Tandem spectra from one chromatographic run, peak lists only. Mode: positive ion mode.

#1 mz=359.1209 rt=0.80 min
No.	Ion m/z	relative abundance
1	163.077	100
2	105.034	18
3	164.082	10
4	187.031	10
5	220.071	8
6	215.059	8
7	311.134	7
8	286.096	6
9	213.166	6
10	336.986	6
11	343.156	6
12	344.171	6
13	245.028	6
14	315.981	6

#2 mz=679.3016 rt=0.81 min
No.	Ion m/z	relative abundance
1	365.136	100
2	337.102	45
3	366.143	29
4	185.083	15
5	203.090	10
6	143.066	9
7	279.144	6
8	97.028	6
9	383.151	6
10	113.065	6
11	338.108	6

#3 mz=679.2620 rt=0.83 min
No.	Ion m/z	relative abundance
1	365.134	100
2	337.104	48
3	366.141	28
4	143.072	15
5	203.090	13
6	279.144	13
7	85.028	10
8	185.085	10
9	338.105	9
10	144.071	8
11	221.103	7
12	97.032	7
13	204.099	6
14	521.690	5

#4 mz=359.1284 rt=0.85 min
No.	Ion m/z	relative abundance
1	163.076	100
2	105.034	16
3	359.126	16
4	350.115	8
5	164.081	8
6	106.037	8
7	203.149	7
8	357.144	7
9	269.102	6
10	185.165	6
11	255.010	6
12	177.002	5
13	346.379	5
14	278.102	5

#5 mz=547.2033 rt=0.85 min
No.	Ion m/z	relative abundance
1	337.105	100
2	338.110	29
3	233.076	15
4	365.140	7
5	330.112	6
6	149.062	4
7	545.113	4

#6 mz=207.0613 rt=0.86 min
No.	Ion m/z	relative abundance
1	207.064	100
2	147.070	21
3	171.062	18
4	189.084	17
5	144.077	15
6	189.132	14
7	195.055	13
8	105.038	13
9	163.072	13
10	196.052	11
11	147.107	9
12	177.063	8
13	199.132	8
14	155.063	8

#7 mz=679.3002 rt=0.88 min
No.	Ion m/z	relative abundance
1	365.136	100
2	337.104	76
3	366.137	28
4	143.069	19
5	338.102	16
6	221.100	14
7	279.144	12
8	203.084	7
9	185.081	7
10	103.041	5
11	613.172	5

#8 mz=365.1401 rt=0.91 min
No.	Ion m/z	relative abundance
1	365.135	100
2	183.100	10
3	144.082	6
4	146.061	4
5	188.071	3
6	235.058	3
7	122.022	3
8	130.065	2
9	258.114	2
10	182.059	2
11	290.242	2
12	221.002	2
13	349.120	2
14	217.135	2

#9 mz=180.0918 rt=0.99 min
No.	Ion m/z	relative abundance
1	180.092	100
2	171.086	78
3	143.105	10
4	127.050	9
5	125.097	9
6	118.047	7
7	162.046	7
8	178.054	6
9	133.035	5
10	157.984	4
11	83.048	4
12	144.064	4
13	113.059	4
14	126.099	4

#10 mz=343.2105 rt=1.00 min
No.	Ion m/z	relative abundance
1	183.099	100
2	163.075	27
3	105.033	12
4	184.101	9
5	164.078	6

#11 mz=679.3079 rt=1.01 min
No.	Ion m/z	relative abundance
1	365.135	100
2	143.069	42
3	337.108	38
4	366.141	34
5	203.091	26
6	279.144	23
7	221.099	20
8	383.152	14
9	185.079	12
10	113.056	9
11	111.046	8
12	338.105	8
13	97.028	6
14	183.075	6

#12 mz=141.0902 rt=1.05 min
No.	Ion m/z	relative abundance
1	141.091	100
2	97.065	94
3	118.047	84
4	127.053	61
5	125.097	16
6	97.966	16
7	117.106	16
8	97.989	15
9	128.037	14
10	95.087	9
11	117.002	8
12	113.964	8
13	126.974	8
14	131.036	8

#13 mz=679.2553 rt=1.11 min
No.	Ion m/z	relative abundance
1	365.135	100
2	337.103	45
3	143.071	30
4	366.138	22
5	338.101	15
6	185.084	14
7	221.101	12
8	203.090	10
9	279.141	9
10	186.085	8
11	280.147	7
12	229.056	5
13	150.065	5
14	189.117	5

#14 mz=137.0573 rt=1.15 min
No.	Ion m/z	relative abundance
1	137.059	100
2	81.069	11
3	119.056	7
4	125.028	6
5	124.091	6
6	108.050	5
7	109.078	5

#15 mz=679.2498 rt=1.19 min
No.	Ion m/z	relative abundance
1	365.136	100
2	337.104	51
3	143.069	21
4	366.137	15
5	338.107	8
6	279.144	7
7	221.100	5
8	101.055	5
9	267.036	4

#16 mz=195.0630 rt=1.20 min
No.	Ion m/z	relative abundance
1	195.061	100
2	135.044	16
3	111.050	10
4	151.093	9
5	189.041	6
6	131.951	6
7	133.083	5
8	171.994	5
9	160.060	5
10	172.953	5
11	176.073	5
12	166.065	5
13	178.085	5
14	177.113	5

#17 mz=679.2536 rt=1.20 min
No.	Ion m/z	relative abundance
1	365.136	100
2	337.104	62
3	366.137	22
4	338.109	13
5	143.070	11
6	279.143	9
7	221.105	9
8	203.091	6
9	367.144	5

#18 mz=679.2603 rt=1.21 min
No.	Ion m/z	relative abundance
1	365.136	100
2	337.104	41
3	366.139	22
4	143.072	14
5	279.141	12
6	203.092	9
7	338.110	9
8	221.104	9

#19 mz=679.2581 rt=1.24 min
No.	Ion m/z	relative abundance
1	365.137	100
2	337.107	60
3	366.144	19
4	338.109	11
5	279.131	11
6	143.067	8
7	365.093	7
8	203.092	6
9	366.087	4

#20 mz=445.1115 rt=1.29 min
No.	Ion m/z	relative abundance
1	445.113	100
2	233.075	23
3	443.076	15
4	163.076	13
5	291.083	11
6	116.071	8
7	130.127	8
8	265.163	8
9	215.023	7
10	234.091	7
11	246.995	7
12	215.137	7
13	216.003	7
14	272.103	7

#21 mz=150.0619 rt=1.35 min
No.	Ion m/z	relative abundance
1	150.065	100
2	105.034	70
3	121.064	20
4	106.034	14
5	116.006	11
6	129.042	11
7	99.005	8
8	146.032	8
9	95.047	6

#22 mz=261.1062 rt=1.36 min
No.	Ion m/z	relative abundance
1	261.110	100
2	85.026	18
3	247.055	12
4	144.036	10
5	143.109	10
6	247.005	9
7	105.045	8
8	115.054	8
9	219.057	8
10	246.063	8
11	239.035	8
12	177.004	7
13	143.074	7
14	153.070	7

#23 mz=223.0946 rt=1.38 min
No.	Ion m/z	relative abundance
1	223.097	100
2	211.028	8
3	143.108	7
4	179.068	7
5	164.100	7
6	198.958	7
7	93.070	6
8	116.073	6
9	205.158	6
10	152.996	6
11	205.089	5
12	97.969	5
13	165.121	5
14	179.102	5

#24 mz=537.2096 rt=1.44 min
No.	Ion m/z	relative abundance
1	337.104	100
2	338.108	21
3	365.138	10
4	225.111	8
5	340.110	4

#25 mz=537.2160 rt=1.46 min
No.	Ion m/z	relative abundance
1	337.104	100
2	338.108	29
3	225.111	21
4	223.101	9
5	339.106	8

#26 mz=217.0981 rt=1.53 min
No.	Ion m/z	relative abundance
1	144.082	100
2	183.100	89
3	217.101	48
4	105.033	41
5	99.044	17
6	145.082	14
7	215.025	13
8	195.055	12
9	165.084	10
10	195.117	8
11	181.088	8
12	157.109	8
13	159.203	7
14	177.054	7

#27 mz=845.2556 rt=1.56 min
No.	Ion m/z	relative abundance
1	291.086	100
2	292.085	21
3	423.128	20
4	139.040	13
5	123.046	13
6	207.068	7
7	166.063	7
8	203.089	6
9	148.952	5
10	523.971	5
11	183.139	4
12	316.123	4
13	91.898	4

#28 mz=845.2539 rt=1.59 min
No.	Ion m/z	relative abundance
1	291.087	100
2	139.038	24
3	423.130	19
4	292.093	17
5	207.065	14
6	165.054	9
7	807.990	8
8	143.069	7
9	147.042	6
10	123.044	6
11	443.920	6
12	140.043	5
13	424.139	5
14	425.132	5

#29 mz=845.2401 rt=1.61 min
No.	Ion m/z	relative abundance
1	291.089	100
2	139.040	44
3	292.093	34
4	123.042	24
5	423.132	20
6	653.183	12
7	807.982	12
8	701.140	12
9	280.143	11
10	293.049	11
11	165.064	10
12	631.272	10
13	567.864	10
14	284.039	10

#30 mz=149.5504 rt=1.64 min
No.	Ion m/z	relative abundance
1	105.033	100
2	106.033	31
3	95.052	15
4	121.027	14
5	117.057	8
6	130.015	6
7	105.139	6
8	105.072	5

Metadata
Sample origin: Homo sapiens
Mass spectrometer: maXis
This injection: material: feces
Study: Danone fermentation study
Keywords: fecal, fermentation, fermented foods
Repository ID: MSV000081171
